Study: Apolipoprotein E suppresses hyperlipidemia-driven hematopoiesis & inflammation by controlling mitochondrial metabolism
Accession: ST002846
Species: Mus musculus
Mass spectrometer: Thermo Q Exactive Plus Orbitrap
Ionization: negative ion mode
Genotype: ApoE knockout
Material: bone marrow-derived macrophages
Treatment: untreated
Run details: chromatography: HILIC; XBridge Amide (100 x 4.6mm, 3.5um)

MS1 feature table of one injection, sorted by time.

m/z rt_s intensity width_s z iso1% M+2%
244.0229 526 1.8e5 7 - - -
124.0162 526 1.6e5 17 - - -
136.9417 526 1.5e5 20 - - -
123.8653 526 1.4e5 18 - - -
127.7357 526 1.4e5 10 - - -
499.9418 526 1.4e5 17 - - -
284.2677 526 1.3e5 74 - - -
106.9808 526 8.5e4 13 - - -
128.0314 528 9.4e5 8 - - -
210.0385 528 8.7e5 12 1 11 -
157.0433 528 5.1e5 18 - - -
124.0444 528 4.9e5 17 - - -
128.0740 528 3.3e5 7 - - -
123.9690 528 3.1e5 13 - - -
124.0572 528 2.7e5 18 - - -
157.0016 528 2.4e5 17 - - -
127.9823 528 1.8e5 12 - - -
128.0434 528 1.8e5 8 - - -
128.0186 528 1.6e5 8 - - -
224.0233 528 1.2e5 13 - - -
547.9249 528 1.1e5 13 - - -
95.0251 528 9.0e4 52 - - -
120.0567 528 5.1e4 18 - - -
201.9680 530 1.0e6 10 - - -
126.0116 530 9.4e5 18 - - -
388.9833 530 8.5e5 10 - - -
201.1134 530 7.2e5 13 - - -
486.9600 530 6.5e5 10 - - -
384.9554 530 6.4e5 13 - - -
199.9371 530 6.3e5 18 - - -
156.9367 530 5.4e5 7 - - -
203.9651 530 4.1e5 10 - - -
129.0325 530 4.1e5 10 - - -
393.0116 530 3.8e5 7 - - -
584.9381 530 2.9e5 8 - - -
453.9765 530 2.8e5 10 - - -
257.0777 530 2.6e5 7 - - -
449.9489 530 2.0e5 13 - - -
308.0153 530 2.0e5 10 - - -
490.9877 530 2.0e5 7 - - -
156.9682 530 1.9e5 20 - - -
157.0052 530 1.7e5 17 - - -
488.9590 530 1.7e5 10 - - -
458.0048 530 1.7e5 7 - - -
551.9536 530 1.6e5 8 - - -
586.9361 530 1.6e5 7 - - -
127.7373 530 1.6e5 10 - - -
128.3353 530 1.5e5 10 - - -
193.0506 530 1.5e5 13 - - -
251.0180 530 1.4e5 13 - - -
364.9391 530 1.3e5 10 - - -
405.9928 530 1.2e5 10 - - -
207.9687 530 1.2e5 12 - - -
118.0299 530 1.1e5 30 - - -
133.9498 530 1.1e5 20 - - -
309.0169 530 1.1e5 10 - - -
411.9930 530 8.0e4 10 - - -
222.9830 530 7.5e4 12 - - -
156.0780 530 7.4e4 13 - - -
199.1705 530 6.4e4 54 - - -
303.2333 530 5.0e4 27 - - -
482.9322 531 7.2e5 13 1 14 27
128.0393 531 5.2e5 10 - - -
157.1955 531 5.1e5 17 - - -
519.9432 531 5.1e5 10 1 25 37
156.7850 531 4.7e5 12 - - -
613.8961 531 3.3e5 12 - - -
123.8628 531 3.3e5 15 - - -
128.0417 531 3.2e5 10 - - -
128.0752 531 3.1e5 10 - - -
580.9104 531 2.8e5 12 - - -
133.0523 531 2.5e5 50 - - -
127.8837 531 2.5e5 8 - - -
393.8947 531 2.4e5 15 - - -
164.0121 531 2.3e5 10 - - -
156.5865 531 2.2e5 15 - - -
123.7234 531 1.9e5 13 - - -
615.8939 531 1.8e5 8 - - -
124.2943 531 1.6e5 12 - - -
295.9172 531 1.6e5 17 - - -
617.9232 531 1.5e5 8 - - -
386.9526 531 1.5e5 13 - - -
582.9083 531 1.5e5 12 - - -
124.0224 531 1.4e5 15 - - -
221.9732 531 1.4e5 12 - - -
649.9325 531 1.3e5 7 - - -
491.8710 531 1.1e5 13 - - -
239.0691 531 1.1e5 10 - - -
682.9183 531 1.0e5 7 - - -
299.9451 531 1.0e5 8 - - -
123.9955 531 8.6e4 17 - - -
225.9783 531 8.5e4 12 - - -
399.9199 531 8.3e4 8 - - -
680.8880 531 7.8e4 8 - - -
162.9572 531 7.5e4 24 - - -
177.0925 531 6.8e4 17 - - -
142.9752 533 1.0e6 17 - - -
187.0015 533 7.1e5 20 - - -
157.0455 533 5.3e5 17 - - -
306.0865 533 4.6e5 18 - - -
124.0457 533 4.1e5 17 - - -
157.3987 533 3.1e5 17 - - -
156.9179 533 2.8e5 13 - - -
711.8735 533 1.6e5 10 - - -
197.0933 533 1.6e5 25 - - -
395.8920 533 1.5e5 15 - - -
143.9706 533 1.5e5 18 - - -
678.8908 533 1.4e5 10 - - -
221.9958 533 1.3e5 8 - - -
186.0173 533 1.3e5 13 - - -
149.0609 533 1.3e5 15 - - -
390.9806 533 1.2e5 8 - - -
428.8757 533 1.0e5 12 - - -
297.9144 533 1.0e5 13 - - -
396.9812 533 1.0e5 25 - - -
338.9296 533 8.0e4 13 - - -
157.9123 533 5.5e4 13 - - -
127.0513 533 5.1e4 14 - - -
65.0145 535 8.8e5 100 - - -
336.9713 535 8.1e5 20 1 12 13
548.8982 535 6.5e5 12 - - -
156.9996 535 5.8e5 17 - - -
156.9382 535 5.6e5 12 - - -
328.9007 535 5.5e5 13 - - -
212.0331 535 4.1e5 13 - - -
434.9484 535 4.0e5 13 - - -
157.0619 535 3.7e5 13 - - -
156.9807 535 3.4e5 15 - - -
228.0643 535 3.2e5 13 - - -
156.5843 535 3.2e5 18 - - -
230.9235 535 3.1e5 15 - - -
330.8980 535 2.5e5 13 - - -
646.8784 535 2.4e5 8 - - -
181.0799 535 2.3e5 13 - - -
157.0034 535 2.3e5 17 - - -
401.9652 535 2.3e5 18 - - -
426.8777 535 2.1e5 12 - - -
68.0142 535 1.7e5 67 - - -
160.9931 535 1.5e5 13 - - -
532.9250 535 1.3e5 15 - - -
437.0473 535 1.3e5 8 - - -
232.9208 535 1.2e5 15 - - -
279.0488 535 1.2e5 10 - - -
139.9756 535 1.1e5 13 - - -
436.9468 535 8.6e4 12 - - -
106.0410 535 8.1e4 71 - - -
493.8685 535 8.0e4 12 - - -
187.0726 535 7.9e4 8 - - -
181.1371 535 7.8e4 13 - - -
713.8715 535 7.7e4 8 - - -
159.9653 535 7.5e4 17 - - -
114.9201 535 6.0e4 20 - - -
119.0253 535 5.9e4 14 - - -
339.0702 536 6.7e5 10 1 12 -
314.9802 536 4.5e5 22 - - -
217.0115 536 2.9e5 32 - - -
299.0025 536 2.7e5 20 - - -
550.8965 536 2.1e5 13 - - -
92.0256 536 1.8e5 22 - - -
412.9577 536 1.7e5 20 - - -
302.0549 536 1.6e5 10 - - -
156.9704 536 1.6e5 10 - - -
524.8548 536 1.6e5 12 - - -
201.0768 536 1.3e5 9 - - -
97.9769 536 1.0e5 17 - - -
402.0482 536 1.0e5 8 - - -
157.0333 536 9.2e4 17 - - -
157.1338 536 9.0e4 13 - - -
510.9338 536 8.2e4 15 - - -
199.0977 536 7.9e4 10 - - -
231.0874 536 7.9e4 12 - - -
253.1443 536 6.1e4 10 - - -
157.0138 538 2.1e5 17 - - -
281.1079 538 2.0e5 7 - - -
435.0318 540 1.0e6 10 1 16 10
207.0664 540 9.1e5 9 1 9 -
277.0332 540 3.6e5 12 - - -
533.0082 540 2.6e5 8 - - -
180.0878 540 2.3e5 20 - - -
135.0201 540 1.9e5 20 - - -
311.0920 540 1.9e5 9 - - -
375.0103 540 1.5e5 7 - - -
119.0303 540 1.2e5 14 - - -
416.0226 540 1.1e5 64 - - -
410.9872 540 9.0e4 7 - - -
168.9911 540 8.9e4 12 - - -
409.0692 540 7.7e4 7 - - -
217.0484 541 1.0e6 15 1 9 40
304.0709 541 9.9e5 9 - - -
296.1353 541 2.4e5 14 - - -
177.0407 541 2.2e5 15 - - -
294.1194 541 2.2e5 7 - - -
313.0098 541 1.8e5 9 - - -
89.0274 541 1.7e5 5 - - -
253.0927 541 1.3e5 14 - - -
248.9735 541 8.6e4 15 - - -
189.0769 541 8.1e4 7 - - -
315.0071 541 8.0e4 9 - - -
312.9264 541 7.8e4 25 - - -
167.8779 541 5.6e4 7 - - -
359.1199 543 9.8e5 15 - - -
179.0644 543 5.9e5 15 - - -
419.0579 543 5.0e5 8 - - -
179.0628 543 4.4e5 13 - - -
171.0665 543 3.7e5 10 - - -
222.0620 543 3.6e5 18 - - -
225.0615 543 2.8e5 10 - - -
179.0464 543 2.3e5 10 - - -
255.0724 543 2.3e5 10 - - -
281.0699 543 2.1e5 7 - - -
123.9021 543 2.1e5 7 - - -
178.9910 543 2.0e5 13 - - -
239.0899 543 1.9e5 7 - - -
239.0877 543 1.8e5 7 - - -
267.0719 543 1.6e5 9 - - -
119.0394 543 1.6e5 9 - - -
205.0526 543 1.4e5 7 - - -
97.0279 543 1.2e5 18 - - -
178.9697 543 1.1e5 7 - - -
179.1437 543 1.0e5 9 - - -
139.0513 543 7.5e4 12 - - -
118.9997 543 6.4e4 12 - - -
201.1498 543 5.3e4 7 - - -
85.0298 545 8.7e5 17 - - -
95.0138 545 3.2e5 20 - - -
130.0509 545 2.6e5 20 - - -
89.0277 545 2.4e5 7 - - -
187.0612 545 2.1e5 7 - - -
179.3059 545 2.0e5 10 - - -
83.0141 545 1.7e5 17 - - -
240.9921 545 1.6e5 10 - - -
87.0454 545 1.6e5 13 - - -
99.0451 545 1.5e5 13 - - -
125.0245 547 5.4e5 17 - - -
299.0064 547 4.4e5 10 - - -
210.0385 547 3.4e5 12 - - -
173.0820 547 2.5e5 12 - - -
92.9280 547 1.9e5 17 - - -
290.0883 547 1.8e5 10 - - -
72.0173 547 1.5e5 15 - - -
179.1230 547 1.4e5 10 - - -
201.0380 548 5.5e5 13 - - -
343.0627 548 4.9e5 11 - - -
107.0349 548 3.4e5 17 - - -
381.0099 548 3.3e5 11 - - -
256.2364 548 1.9e5 79 - - -
94.9250 548 1.8e5 13 - - -
141.3629 550 1.1e6 8 - - -
141.0061 550 7.9e5 20 - - -
253.0308 550 5.0e5 16 - - -
82.0032 550 3.1e5 10 - - -
731.0161 550 2.3e5 10 - - -
200.9728 552 6.7e5 34 - - -
153.0171 552 6.1e5 11 - - -
129.0560 552 4.7e5 11 - - -
198.0751 552 3.8e5 23 - - -
305.1632 552 3.1e5 10 - - -
141.0509 552 2.9e5 15 - - -
222.9271 552 2.5e5 11 - - -
690.9986 553 6.9e5 46 - - -
238.0932 553 5.2e5 15 - - -
335.0340 553 4.4e5 24 - - -
417.0371 553 2.4e5 37 - - -
283.0286 553 2.4e5 23 - - -
373.0110 555 1.0e6 37 - - -
455.0141 555 8.2e5 46 - - -
141.0045 555 5.7e5 20 - - -
278.1246 555 4.4e5 8 - - -
212.0904 555 4.4e5 20 - - -
463.0125 555 2.7e5 34 - - -
294.0936 555 1.6e5 13 - - -
365.0322 555 1.5e5 13 - - -
360.1280 556 3.1e5 10 - - -
304.9631 556 2.2e5 16 - - -
155.0325 556 2.2e5 26 - - -
826.5230 556 1.9e5 29 - - -
745.0214 556 1.2e5 11 - - -
187.0977 558 1.0e6 8 - - -
773.0029 558 4.5e5 18 - - -
209.0794 558 4.1e5 8 - - -
217.0334 558 3.6e5 7 - - -
674.5433 561 5.1e5 11 - - -
363.9856 561 4.9e5 24 - - -
826.0224 561 3.9e5 75 - - -
141.8018 561 3.2e5 20 - - -
223.0024 561 2.3e5 16 - - -
785.5244 561 2.2e5 57 - - -
537.0160 563 5.7e5 33 - - -
390.0343 563 5.5e5 132 - - -
135.0453 563 5.5e5 111 - - -
141.7996 563 5.1e5 10 - - -
140.2405 563 4.8e5 11 - - -
610.9918 563 4.4e5 36 - - -
79.4507 563 4.3e5 42 - - -
703.0179 563 3.6e5 23 - - -
61.3391 563 3.1e5 70 - - -
386.2307 563 2.2e5 47 - - -
70.4516 563 2.1e5 67 - - -
88.5636 563 2.1e5 111 - - -
70.4507 563 1.8e5 72 - - -
79.5630 563 1.4e5 16 - - -
879.5539 565 6.6e5 21 2 122 -
305.1692 565 5.2e5 26 - - -
223.1115 565 4.6e5 28 - - -
387.0601 565 4.5e5 132 - - -
387.2353 565 3.4e5 23 - - -
632.9844 565 2.9e5 26 - - -
281.9821 565 2.8e5 41 - - -
469.3072 565 2.3e5 23 - - -
136.9917 565 2.1e5 18 - - -
97.0265 566 1.3e5 10 - - -
142.0224 569 9.3e5 24 - - -
472.0373 569 6.3e5 28 - - -
386.9930 569 5.5e5 130 - - -
222.9305 569 4.6e5 42 - - -
550.9969 569 4.0e5 65 - - -
140.8950 569 3.4e5 31 - - -
140.2385 569 2.9e5 28 - - -
701.0275 569 2.1e5 26 - - -
674.0417 571 1.0e6 44 - - -
469.0646 571 8.8e5 129 - - -
838.5530 571 8.2e5 34 - - -
468.9949 571 7.8e5 130 - - -
79.4521 571 7.3e5 73 - - -
304.9997 571 6.1e5 73 - - -
304.8278 571 3.3e5 24 - - -
117.2596 571 3.2e5 129 - - -
222.8986 571 2.9e5 60 - - -
386.7477 571 2.2e5 28 - - -
137.7605 571 1.8e5 65 - - -
167.0210 573 1.1e6 10 - - -
70.3390 573 8.5e5 72 - - -
96.7584 573 4.8e5 132 - - -
140.9926 573 4.1e5 15 - - -
141.0426 573 3.0e5 23 - - -
744.5203 573 3.0e5 26 - - -
304.4659 573 2.7e5 29 - - -
222.6717 573 2.6e5 72 - - -
222.9015 573 2.2e5 15 - - -
88.5624 573 1.7e5 67 - - -
141.3657 574 8.4e5 15 - - -
305.0466 574 6.0e5 132 - - -
619.0228 574 4.0e5 46 - - -
223.0583 574 3.3e5 37 - - -
303.9262 574 3.0e5 54 - - -
222.3330 574 2.8e5 46 - - -
304.9632 574 2.5e5 81 - - -
387.3018 574 2.2e5 31 - - -
91.0303 574 2.1e5 29 - - -
61.9883 574 9.2e4 11 - - -
140.8446 576 7.9e5 10 - - -
715.5441 576 7.4e5 39 - - -
211.0825 576 5.3e5 13 - - -
245.0430 576 4.7e5 7 - - -
82.0034 576 4.1e5 29 - - -
223.3670 576 3.8e5 50 - - -
867.0262 576 3.7e5 31 - - -
305.5781 576 3.6e5 67 - - -
306.1243 576 2.9e5 49 - - -
387.8198 576 2.6e5 64 - - -
223.7092 576 2.6e5 68 - - -
158.9393 576 2.1e5 16 - - -
388.6071 576 2.0e5 33 - - -
80.9257 576 1.3e5 36 - - -
173.0822 579 4.9e5 8 - - -
744.0183 579 3.6e5 75 - - -
305.0845 579 3.0e5 21 - - -
386.8206 581 3.4e5 54 - - -
718.0504 581 2.9e5 57 - - -
226.0278 581 2.7e5 73 - - -
272.0185 583 4.1e5 13 - - -
387.2295 583 3.2e5 34 - - -
158.9889 583 2.7e5 28 - - -
732.0196 583 2.6e5 49 - - -
354.0220 584 5.7e5 11 - - -
650.0150 584 4.0e5 46 - - -
322.0007 584 3.4e5 16 - - -
305.2203 584 2.7e5 23 - - -
108.0125 586 5.6e5 15 - - -
436.0254 586 5.0e5 13 - - -
518.0278 586 4.0e5 11 - - -
692.9959 586 2.2e5 21 - - -
805.0338 586 1.9e5 18 - - -
550.9874 587 5.4e5 67 - - -
390.0460 587 4.4e5 8 - - -
196.0286 587 4.2e5 7 - - -
82.0033 587 4.1e5 13 - - -
450.0668 587 3.7e5 8 - - -
124.0075 587 3.4e5 11 - - -
304.8305 587 2.7e5 57 - - -
129.0559 587 2.5e5 8 - - -
386.7518 587 2.1e5 38 - - -
130.0507 587 1.7e5 13 - - -
386.9410 587 1.7e5 11 - - -
218.0107 589 9.5e5 8 - - -
568.0112 589 4.9e5 51 - - -
826.0730 589 4.8e5 15 - - -
223.1087 589 4.3e5 33 - - -
199.0703 589 3.9e5 8 - - -
155.0325 589 3.4e5 16 - - -
